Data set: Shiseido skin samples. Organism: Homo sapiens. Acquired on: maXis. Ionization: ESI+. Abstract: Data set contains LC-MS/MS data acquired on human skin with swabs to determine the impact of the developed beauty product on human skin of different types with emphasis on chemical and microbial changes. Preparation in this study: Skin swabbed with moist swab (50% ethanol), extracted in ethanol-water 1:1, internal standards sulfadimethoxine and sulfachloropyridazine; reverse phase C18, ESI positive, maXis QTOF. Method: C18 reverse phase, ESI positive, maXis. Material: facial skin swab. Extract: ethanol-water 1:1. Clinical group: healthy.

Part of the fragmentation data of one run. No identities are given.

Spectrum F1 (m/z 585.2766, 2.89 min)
[
	583.290 100%
	385.157 12%
	546.864 12%
	401.179 11%
	325.092 11%
	532.344 10%
	556.828 10%
	446.259 10%
	481.289 10%
	328.814 10%
	279.012 9%
	370.970 9%
	377.850 9%
	181.062 9%
	558.799 8%
	249.113 8%
	269.077 8%
	246.861 7%
	557.263 7%
	339.015 7%
	483.054 7%
	291.032 7%
	323.227 7%
	555.127 7%
	583.136 7%
	233.066 6%
	582.273 6%
	470.874 6%
]

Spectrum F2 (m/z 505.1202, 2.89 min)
[
	453.248 100%
	269.912 32%
	236.097 31%
	147.045 30%
	187.105 30%
	151.039 29%
	480.405 29%
	165.061 28%
	329.099 27%
	161.136 27%
	193.055 26%
	366.092 26%
	460.024 26%
	456.176 24%
	467.250 23%
	433.100 23%
	500.568 23%
	145.065 22%
	99.047 21%
	443.880 21%
	448.167 21%
	455.259 21%
	443.177 21%
	133.063 20%
	410.417 20%
	166.062 19%
	221.036 19%
	337.121 19%
]

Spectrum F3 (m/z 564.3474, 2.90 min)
[
	547.334 100%
	133.084 63%
	175.095 27%
	340.402 26%
	518.275 26%
	448.669 25%
	400.363 24%
	561.326 24%
	177.103 23%
	372.837 23%
	386.662 23%
	159.079 23%
	209.071 23%
	449.891 21%
	549.255 21%
	554.156 21%
	531.123 21%
	548.333 20%
	327.198 20%
	562.286 19%
	283.198 18%
	284.064 18%
	349.006 18%
	356.923 17%
	527.748 17%
	478.557 16%
	263.111 16%
	337.098 16%
]

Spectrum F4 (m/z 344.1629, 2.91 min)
[
	254.137 100%
	255.141 15%
	326.158 10%
	114.054 5%
	298.159 3%
	123.079 3%
	327.207 3%
	95.083 2%
	256.143 2%
	182.047 2%
	86.053 2%
	213.159 2%
	342.228 2%
	187.060 2%
	321.117 2%
	188.064 2%
	289.037 2%
	335.165 2%
	208.127 2%
	254.261 2%
	115.044 2%
	328.165 1%
	113.905 1%
	307.123 1%
	299.168 1%
	209.117 1%
	242.158 1%
	334.889 1%
]

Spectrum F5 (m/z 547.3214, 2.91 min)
[
	177.111 100%
	443.161 75%
	91.091 69%
	398.366 68%
	527.032 66%
	545.641 65%
	334.916 59%
	459.264 58%
	478.125 58%
	394.980 52%
	129.049 52%
	177.074 51%
	413.698 51%
	531.314 47%
	94.987 46%
	454.209 46%
	478.218 44%
	545.302 44%
	188.121 44%
	120.077 43%
	181.046 43%
	526.977 41%
	422.793 41%
	210.089 39%
	372.805 38%
	438.194 37%
	210.919 37%
	133.084 36%
]

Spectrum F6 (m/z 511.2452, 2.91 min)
[
	507.493 100%
	492.249 32%
	468.132 26%
	458.347 25%
	169.054 25%
	120.075 23%
	423.055 23%
	326.119 22%
	375.872 22%
	386.979 22%
	476.029 22%
	509.315 22%
	408.068 22%
	321.949 21%
	400.868 21%
	181.051 21%
	221.147 19%
	508.299 19%
	268.121 17%
	298.910 17%
	506.313 17%
	145.103 17%
	499.494 17%
	383.192 16%
	509.271 16%
	438.803 16%
	452.002 15%
	489.048 15%
]

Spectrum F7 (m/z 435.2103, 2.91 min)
[
	375.879 100%
	303.372 85%
	249.109 85%
	397.900 85%
	86.097 77%
	181.058 75%
	389.058 65%
	427.340 63%
	263.074 63%
	188.073 62%
	213.037 61%
	419.831 61%
	157.064 60%
	427.846 59%
	182.076 58%
	233.086 51%
	381.357 49%
	337.152 47%
	238.904 46%
	261.157 46%
	313.088 44%
	325.137 41%
	319.105 38%
	194.908 37%
	419.106 36%
	415.151 35%
	413.043 35%
	371.217 32%
]

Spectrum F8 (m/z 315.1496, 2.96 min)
[
	233.070 100%
	293.141 92%
	89.059 72%
	133.085 62%
	218.096 47%
	277.090 38%
	189.040 28%
	262.126 24%
	240.111 23%
	283.169 23%
	271.125 21%
	251.074 21%
	134.089 19%
	249.120 18%
	277.118 15%
	161.066 15%
	284.176 15%
	294.142 15%
	241.113 13%
	205.088 13%
	227.104 12%
	188.111 12%
	252.076 11%
	195.095 11%
	207.052 11%
	307.177 11%
	205.037 10%
	259.078 10%
]

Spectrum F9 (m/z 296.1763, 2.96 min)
[
	133.084 100%
	89.061 62%
	177.110 56%
	283.175 43%
	221.135 32%
	250.855 28%
	182.936 25%
	124.081 22%
	198.050 21%
	249.187 19%
	240.146 19%
	238.142 18%
	102.065 17%
	107.067 17%
	195.113 17%
	178.977 16%
	224.906 16%
	177.176 16%
	182.050 15%
	207.152 15%
	267.180 13%
	255.125 11%
	279.136 8%
	211.044 5%
]

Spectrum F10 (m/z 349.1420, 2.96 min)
[
	326.147 100%
	277.093 30%
	233.073 23%
	251.075 19%
	238.868 12%
	302.314 11%
	219.107 11%
	207.052 9%
	327.146 9%
	101.067 9%
	275.079 9%
	303.113 8%
	132.097 7%
	234.942 7%
	338.185 7%
	226.065 7%
	163.027 7%
	225.066 6%
	275.170 6%
	227.197 6%
	321.120 6%
	244.176 5%
	331.394 5%
	193.053 5%
	318.193 4%
	288.171 4%
	290.102 4%
	347.139 4%
]

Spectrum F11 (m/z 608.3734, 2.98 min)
[
	591.360 100%
	133.084 42%
	592.354 36%
	606.214 28%
	171.061 24%
	506.822 20%
	103.041 20%
	532.331 20%
	227.923 20%
	584.312 20%
	467.893 19%
	389.379 18%
	366.142 18%
	353.213 17%
	503.431 17%
	289.147 17%
	551.793 17%
	267.158 17%
	256.143 16%
	485.296 16%
	455.900 16%
	563.185 16%
	558.717 15%
	605.341 15%
	239.133 15%
	504.147 15%
	266.845 14%
	501.462 14%
]

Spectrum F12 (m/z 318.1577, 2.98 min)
[
	240.085 100%
	177.112 98%
	127.074 94%
	271.214 92%
	200.129 90%
	86.095 82%
	213.105 81%
	195.905 78%
	211.911 76%
	211.097 70%
	299.041 70%
	235.856 69%
	203.019 65%
	316.201 61%
	207.048 59%
	301.077 59%
	299.065 57%
	261.100 51%
]

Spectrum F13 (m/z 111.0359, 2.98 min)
[
	88.024 100%
	99.020 56%
	97.030 50%
	79.019 46%
	82.015 35%
	99.926 14%
]

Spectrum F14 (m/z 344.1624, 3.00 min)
[
	314.059 100%
	227.145 91%
	302.160 78%
	294.926 77%
	306.162 69%
	255.146 65%
	326.917 62%
	336.168 61%
	184.136 60%
	168.087 59%
	254.132 53%
	296.112 50%
	306.874 50%
	158.087 47%
	329.077 47%
	293.830 46%
	251.057 45%
	285.121 45%
	181.050 43%
	295.140 42%
	137.079 41%
	319.108 39%
	326.199 30%
	327.211 28%
	114.050 9%
]

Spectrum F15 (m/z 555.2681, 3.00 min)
[
	555.276 100%
	181.047 57%
	321.126 26%
	319.103 26%
	451.923 22%
	531.788 19%
	374.679 18%
	245.073 17%
	446.493 16%
	537.782 16%
	156.072 16%
	295.161 16%
	368.877 15%
	317.117 14%
	429.323 14%
	505.319 13%
	211.090 13%
	374.819 13%
	343.107 13%
	361.201 13%
	476.933 13%
	525.874 12%
	528.310 12%
	541.512 12%
	508.119 12%
	525.839 12%
	301.099 11%
	496.141 11%
]

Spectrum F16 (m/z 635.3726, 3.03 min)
[
	133.084 100%
	177.112 76%
	89.058 25%
	283.177 22%
	175.094 17%
	134.088 17%
	397.249 15%
	591.352 15%
	526.299 13%
	371.236 11%
	221.133 10%
	503.299 10%
	441.264 10%
	117.093 10%
	161.116 9%
	335.815 9%
	459.287 9%
	376.078 9%
	474.243 9%
	490.787 9%
	263.149 8%
	469.170 8%
	327.198 8%
	415.893 8%
	239.140 8%
	265.171 8%
	416.281 8%
	582.844 8%
]

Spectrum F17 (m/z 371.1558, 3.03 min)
[
	348.161 100%
	251.076 40%
	277.092 37%
	233.068 36%
	321.126 25%
	348.662 25%
	303.113 19%
	255.111 17%
	366.173 17%
	304.133 16%
	294.857 14%
	187.025 14%
	338.674 14%
	145.016 14%
	178.055 12%
	360.893 12%
	192.049 12%
	369.198 11%
	339.182 11%
	359.245 11%
	349.666 11%
	219.059 11%
	177.108 10%
	188.044 10%
	100.990 10%
	208.135 10%
	305.121 10%
	88.112 9%
]

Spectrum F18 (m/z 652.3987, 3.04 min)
[
	635.383 100%
	636.383 40%
	133.084 39%
	649.307 35%
	177.106 31%
	428.866 30%
	384.324 27%
	572.644 26%
	649.667 25%
	398.370 25%
	514.990 25%
	175.098 23%
	621.859 23%
	650.273 23%
	590.306 21%
	178.177 20%
	422.911 20%
	577.425 20%
	235.093 20%
	634.271 20%
	520.202 19%
	379.216 19%
	321.133 18%
	479.159 18%
	589.844 18%
	499.340 18%
	414.237 17%
	558.780 17%
]

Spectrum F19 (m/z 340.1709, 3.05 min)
[
	340.173 100%
	207.101 14%
	318.075 14%
	288.963 14%
	310.112 14%
	230.260 12%
	330.889 12%
	274.897 12%
	183.081 11%
	210.897 11%
	320.967 10%
	193.066 10%
	252.118 9%
	317.072 9%
	166.082 9%
	244.132 9%
	279.152 8%
	268.039 8%
	175.115 8%
	293.093 8%
	299.909 8%
	307.238 7%
	338.200 7%
	124.001 5%
	232.222 4%
]

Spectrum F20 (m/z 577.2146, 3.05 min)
[
	573.807 100%
	485.249 90%
	507.603 87%
	490.097 82%
	496.376 82%
	550.932 78%
	528.471 76%
	227.134 70%
	499.293 68%
	532.777 66%
	296.848 64%
	153.081 58%
	317.851 58%
	343.930 57%
	389.838 56%
	430.085 56%
	414.352 54%
	280.202 53%
	410.886 53%
	281.090 50%
	292.058 50%
	322.808 49%
	575.322 49%
	381.985 41%
	543.291 41%
	286.146 41%
	326.818 40%
	299.150 39%
]

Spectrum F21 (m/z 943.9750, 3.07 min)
[
	943.988 100%
	820.210 8%
	527.260 8%
	785.943 8%
	793.199 7%
	453.125 6%
	883.178 6%
	879.705 6%
	264.112 6%
	361.165 6%
	603.190 6%
	917.491 6%
	309.241 5%
	357.135 5%
	865.018 4%
	726.419 4%
	213.113 4%
	442.130 4%
	675.398 4%
	700.167 4%
	909.293 3%
	562.526 2%
	665.041 1%
]

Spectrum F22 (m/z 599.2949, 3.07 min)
[
	265.107 100%
	205.082 93%
	187.071 47%
	441.159 45%
	553.527 44%
	465.266 36%
	401.175 35%
	167.065 32%
	213.119 32%
	286.943 31%
	307.093 31%
	193.049 30%
	585.114 30%
	173.048 30%
	199.061 30%
	578.655 30%
	266.112 28%
	145.048 28%
	170.135 28%
	235.093 28%
	257.138 28%
	418.303 28%
	498.763 27%
	248.058 25%
	361.237 25%
	383.151 25%
	351.105 25%
	459.164 25%
]

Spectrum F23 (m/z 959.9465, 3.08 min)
[
	947.030 100%
	957.975 100%
	675.796 95%
	912.949 88%
	956.819 82%
	770.212 80%
	463.082 78%
	213.117 74%
	835.288 72%
	957.469 71%
	217.078 70%
	594.789 67%
	861.390 67%
	575.200 64%
	778.504 62%
	405.159 57%
	680.323 54%
	626.212 53%
	415.131 51%
	918.502 49%
	446.848 44%
	922.952 42%
	698.205 41%
	958.084 34%
	891.349 25%
	339.095 22%
	412.508 18%
	900.124 18%
]

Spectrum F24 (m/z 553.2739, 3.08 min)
[
	551.203 100%
	354.363 72%
	388.707 70%
	506.826 69%
	422.693 66%
	171.085 63%
	405.057 60%
	529.296 60%
	388.420 59%
	494.834 58%
	381.134 57%
	244.096 56%
	531.966 56%
	263.066 55%
	344.824 54%
	187.099 52%
	474.054 52%
	488.791 51%
	472.985 50%
	550.334 50%
	471.258 49%
	350.209 48%
	366.904 48%
	490.311 48%
	347.116 48%
	374.164 48%
	221.111 46%
	551.269 46%
]

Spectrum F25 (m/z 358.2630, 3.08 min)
[
	89.060 100%
	351.200 75%
	177.113 72%
	133.084 60%
	199.123 30%
	188.100 28%
	233.067 28%
	340.202 21%
	310.090 21%
	107.071 18%
	315.149 17%
	347.129 16%
	166.096 16%
	337.169 15%
	337.668 15%
	319.093 14%
	210.115 14%
	132.097 13%
	189.039 13%
	253.918 13%
	347.177 12%
	227.101 12%
	243.114 12%
	240.114 11%
	305.198 11%
	351.700 11%
	178.010 11%
	196.085 11%
]

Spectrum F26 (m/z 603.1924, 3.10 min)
[
	415.163 100%
	263.076 45%
	227.058 35%
	416.160 31%
	433.155 22%
	245.070 22%
	552.900 21%
	278.090 16%
	349.918 16%
	269.111 16%
	206.085 15%
	181.051 15%
	414.989 14%
	159.090 14%
	233.115 14%
	228.056 14%
	441.141 14%
	410.850 13%
	585.335 13%
	263.151 13%
	526.332 13%
	120.084 12%
	167.081 12%
	440.749 12%
	505.896 12%
	443.160 11%
	416.191 10%
	573.553 10%
]

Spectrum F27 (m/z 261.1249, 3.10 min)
[
	227.057 100%
	245.063 46%
	191.057 21%
	223.996 20%
	157.058 19%
	237.056 17%
	167.027 16%
	219.054 16%
	179.037 15%
	223.182 7%
]

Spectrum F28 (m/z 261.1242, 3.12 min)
[
	245.069 100%
	249.088 36%
	227.060 30%
	86.063 21%
	240.116 21%
	207.050 18%
	233.078 16%
	259.099 15%
	228.121 14%
	209.071 13%
	159.114 13%
	259.168 13%
	216.109 12%
	209.039 7%
	246.235 6%
	235.942 6%
]

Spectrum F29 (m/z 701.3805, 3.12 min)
[
	492.813 100%
	310.087 98%
	365.114 92%
	511.211 92%
	546.054 88%
	672.811 83%
	698.682 83%
	503.824 80%
	349.187 79%
	557.141 79%
	441.014 77%
	654.080 77%
	243.143 73%
	647.224 70%
	418.877 66%
	451.087 64%
	120.085 62%
	577.148 61%
	567.215 58%
	455.252 56%
	550.007 56%
	514.786 55%
	471.138 53%
	698.903 48%
	426.287 46%
	527.241 36%
	699.303 34%
	359.900 32%
]

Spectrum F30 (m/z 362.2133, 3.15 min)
[
	133.084 100%
	89.059 79%
	177.111 55%
	221.136 16%
	283.175 12%
	134.087 10%
	90.065 8%
	327.194 6%
	265.161 5%
	178.114 5%
	131.069 5%
	124.080 4%
	107.071 4%
	309.189 4%
	338.904 4%
	195.128 4%
	279.898 4%
	296.194 4%
	219.124 3%
	186.114 3%
	240.922 3%
	175.098 3%
	338.396 3%
	152.096 3%
	170.055 3%
	266.163 3%
	284.195 3%
	161.116 2%
]

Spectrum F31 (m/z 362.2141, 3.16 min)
[
	133.084 100%
	89.059 85%
	177.112 63%
	90.062 25%
	283.171 21%
	87.041 17%
	195.119 12%
	347.929 10%
	285.835 9%
	287.853 9%
	265.164 8%
	175.093 8%
	135.085 8%
	164.099 8%
	125.079 8%
	142.089 8%
	267.176 8%
	281.080 8%
	146.097 7%
	181.046 7%
	311.209 7%
	262.123 7%
	131.078 6%
	316.126 6%
	336.149 6%
	178.113 6%
	151.096 6%
	133.107 5%
]

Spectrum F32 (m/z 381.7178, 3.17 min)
[
	133.084 100%
	373.211 91%
	89.059 70%
	233.068 69%
	373.716 57%
	221.136 50%
	359.183 43%
	218.096 40%
	175.098 39%
	251.083 39%
	283.180 39%
	303.109 37%
	177.115 35%
	90.066 33%
	351.198 30%
	175.114 28%
	233.897 26%
	319.175 25%
	188.103 24%
	259.047 24%
	307.155 24%
	203.124 23%
	202.088 22%
	165.072 21%
	323.120 21%
	157.086 20%
	124.991 19%
]

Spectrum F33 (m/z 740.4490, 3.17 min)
[
	723.438 100%
	177.112 98%
	133.086 75%
	656.248 38%
	479.800 36%
	165.055 33%
	485.290 32%
	695.336 32%
	411.821 28%
	580.992 27%
	247.121 26%
	656.715 25%
	724.458 25%
	738.888 24%
	132.098 23%
	520.063 22%
	179.102 22%
	309.127 22%
	220.124 21%
	587.237 21%
	517.186 21%
	457.324 19%
	738.740 19%
	646.561 19%
	724.578 19%
	505.163 18%
	265.164 18%
	281.117 17%
]

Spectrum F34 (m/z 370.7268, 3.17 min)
[
	133.088 100%
	166.091 63%
	89.060 51%
	124.082 41%
	252.129 33%
	195.943 30%
	362.224 27%
	99.045 24%
	221.151 24%
	355.153 23%
	197.097 23%
	331.220 22%
	129.057 22%
	164.112 21%
	364.216 20%
	239.083 20%
	177.110 19%
	352.215 19%
	226.099 18%
	320.976 18%
	334.860 18%
	270.944 17%
	327.193 16%
	290.982 16%
	261.125 15%
	278.138 15%
	191.018 14%
	216.068 14%
]

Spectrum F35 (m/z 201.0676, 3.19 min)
[
	201.071 100%
	182.978 10%
	169.181 8%
	170.090 8%
	164.958 7%
	178.962 7%
	173.077 5%
	159.972 5%
	195.986 3%
	113.040 1%
]

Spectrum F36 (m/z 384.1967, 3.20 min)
[
	133.085 100%
	89.060 49%
	177.112 49%
	221.137 13%
	134.089 9%
	239.147 8%
	199.126 8%
	155.097 8%
	283.176 8%
	107.068 7%
	178.113 6%
	87.042 6%
	327.207 6%
	102.068 6%
	133.110 4%
	117.091 3%
	131.069 3%
	309.195 3%
	222.140 3%
	124.075 3%
	175.099 2%
	195.119 2%
	265.161 2%
	328.214 2%
	146.102 2%
	202.104 2%
	243.152 2%
	164.102 2%
]

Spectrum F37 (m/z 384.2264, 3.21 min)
[
	133.084 100%
	89.060 95%
	177.111 74%
	265.161 16%
	221.136 10%
	164.101 10%
	327.196 9%
	134.089 9%
	239.142 9%
	199.123 9%
	283.172 9%
	195.123 9%
	175.094 8%
	107.067 6%
	146.097 6%
	102.067 5%
	178.110 5%
	155.093 5%
	243.149 4%
	351.098 4%
	124.076 4%
	219.122 4%
	371.232 4%
	263.155 3%
	89.100 3%
	179.123 3%
	135.095 3%
	168.111 3%
]

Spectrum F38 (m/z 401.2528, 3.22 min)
[
	89.061 100%
	133.085 88%
	395.228 49%
	233.067 39%
	177.110 38%
	384.231 31%
	277.088 30%
	381.197 29%
	392.746 28%
	283.175 21%
	254.141 18%
	188.103 17%
	381.690 14%
	189.040 13%
	196.084 13%
	175.091 13%
	218.094 13%
	279.301 12%
	251.078 12%
	321.122 11%
	199.122 11%
	221.136 11%
	385.232 10%
	350.857 10%
	389.882 10%
	393.238 10%
	381.882 9%
	183.079 9%
]

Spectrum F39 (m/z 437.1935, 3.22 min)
[
	414.198 100%
	414.702 49%
	403.202 28%
	251.080 25%
	277.092 24%
	233.069 17%
	392.180 11%
	404.222 11%
	157.081 10%
	418.930 10%
	403.708 9%
	404.712 9%
	295.103 9%
	435.192 9%
	370.169 9%
	419.718 8%
	435.214 8%
	435.268 8%
	356.021 7%
	259.080 7%
	414.338 7%
	254.010 7%
	406.217 7%
	196.081 7%
	87.053 6%
	229.070 6%
	252.085 6%
	408.894 6%
]

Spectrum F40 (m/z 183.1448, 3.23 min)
[
	183.147 100%
	156.137 92%
	100.074 17%
	157.139 8%
	159.972 7%
	177.980 7%
	123.043 4%
	181.130 4%
	133.979 3%
	131.969 3%
	173.080 3%
	174.994 3%
	85.062 3%
	108.955 3%
	164.169 2%
	162.009 2%
	159.952 2%
	156.199 1%
]

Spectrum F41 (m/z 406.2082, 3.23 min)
[
	89.059 100%
	133.086 80%
	403.721 64%
	327.207 55%
	359.712 53%
	395.231 53%
	260.066 50%
	232.122 50%
	273.129 45%
	378.111 44%
	262.034 42%
	359.237 42%
	365.158 42%
	314.809 40%
	194.130 38%
	217.105 37%
	298.881 36%
	177.117 36%
	233.066 34%
	263.069 34%
	318.844 33%
	343.145 33%
	303.132 33%
	388.888 33%
	396.229 32%
	347.202 32%
	370.878 31%
	256.882 29%
]

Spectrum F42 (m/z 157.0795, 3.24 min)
[
	157.082 100%
	142.981 6%
	139.108 5%
	139.071 4%
	112.080 4%
]

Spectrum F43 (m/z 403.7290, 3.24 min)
[
	133.085 100%
	177.114 88%
	89.058 80%
	155.097 68%
	221.924 61%
	221.134 53%
	199.128 48%
	339.930 47%
	247.080 46%
	283.187 45%
	365.160 42%
	395.728 42%
	248.847 41%
	395.223 41%
	103.041 40%
	342.236 40%
	168.102 38%
	314.855 37%
	281.925 36%
	384.235 33%
	183.099 32%
	241.188 32%
	209.107 31%
	267.087 30%
	237.064 29%
	262.140 26%
	281.086 26%
	375.189 26%
]

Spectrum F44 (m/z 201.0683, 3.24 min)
[
	183.144 100%
	184.151 100%
	156.136 46%
	133.018 45%
	155.098 34%
	184.963 30%
	182.976 27%
	140.963 25%
	115.982 23%
	186.093 23%
]

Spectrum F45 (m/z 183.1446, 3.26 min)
[
	156.137 100%
	183.147 71%
	100.078 8%
	157.140 7%
	141.949 5%
	159.964 4%
	89.938 4%
	179.105 3%
	101.080 3%
	177.984 3%
]

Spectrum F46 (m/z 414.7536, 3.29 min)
[
	133.085 100%
	177.109 77%
	243.153 63%
	392.105 41%
	407.247 40%
	301.104 40%
	89.059 36%
	372.099 34%
	119.084 32%
	188.100 32%
	316.089 31%
	119.051 31%
	103.042 30%
	210.120 30%
	344.068 28%
	264.099 28%
	181.054 28%
	220.061 27%
	221.138 27%
	283.171 27%
	173.076 26%
	354.851 25%
	395.089 25%
	232.121 23%
	240.957 23%
	329.045 22%
	338.910 22%
	398.846 22%
]

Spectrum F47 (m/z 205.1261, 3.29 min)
[
	205.130 100%
	142.119 25%
	202.946 23%
	107.086 21%
	95.084 17%
	194.036 16%
	152.953 16%
	188.973 15%
	168.925 11%
	179.011 6%
]

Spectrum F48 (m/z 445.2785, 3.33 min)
[
	89.059 100%
	133.086 99%
	221.131 54%
	393.207 38%
	439.245 37%
	287.148 36%
	395.222 32%
	177.108 32%
	173.127 30%
	428.270 28%
	387.262 27%
	253.907 27%
	235.117 26%
	195.121 25%
	439.706 25%
	429.265 25%
	135.091 25%
	189.036 25%
	326.952 24%
	331.771 24%
	110.082 23%
	284.090 23%
	320.177 23%
	391.445 23%
	321.788 23%
	392.202 22%
	251.022 22%
	251.077 22%
]

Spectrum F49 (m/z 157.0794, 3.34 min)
[
	157.083 100%
	124.969 8%
	97.965 6%
]

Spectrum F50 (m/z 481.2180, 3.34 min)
[
	478.730 100%
	458.222 85%
	189.044 77%
	384.918 76%
	289.120 75%
	193.073 72%
	339.093 67%
	175.050 66%
	471.264 64%
	387.924 60%
	351.170 59%
	221.140 59%
	320.280 58%
	301.159 58%
	286.153 57%
	245.195 56%
	314.847 56%
	473.747 55%
	422.012 54%
	287.140 53%
	410.821 53%
	432.269 52%
	243.118 52%
	452.993 51%
	286.181 51%
	447.882 50%
	464.835 49%
	277.096 48%
]

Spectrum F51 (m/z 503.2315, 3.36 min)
[
	480.240 100%
	469.250 56%
	480.740 40%
	233.070 34%
	469.748 28%
	277.095 25%
	472.258 21%
	207.052 20%
	251.078 17%
	481.243 17%
	458.729 11%
	458.223 11%
	303.106 10%
	321.122 9%
	189.042 8%
	481.741 7%
	414.206 7%
	196.090 7%
	470.259 7%
	163.027 6%
	262.123 5%
	472.758 5%
	278.103 5%
	152.061 5%
	503.234 5%
	133.081 4%
	370.681 4%
	436.717 4%
]
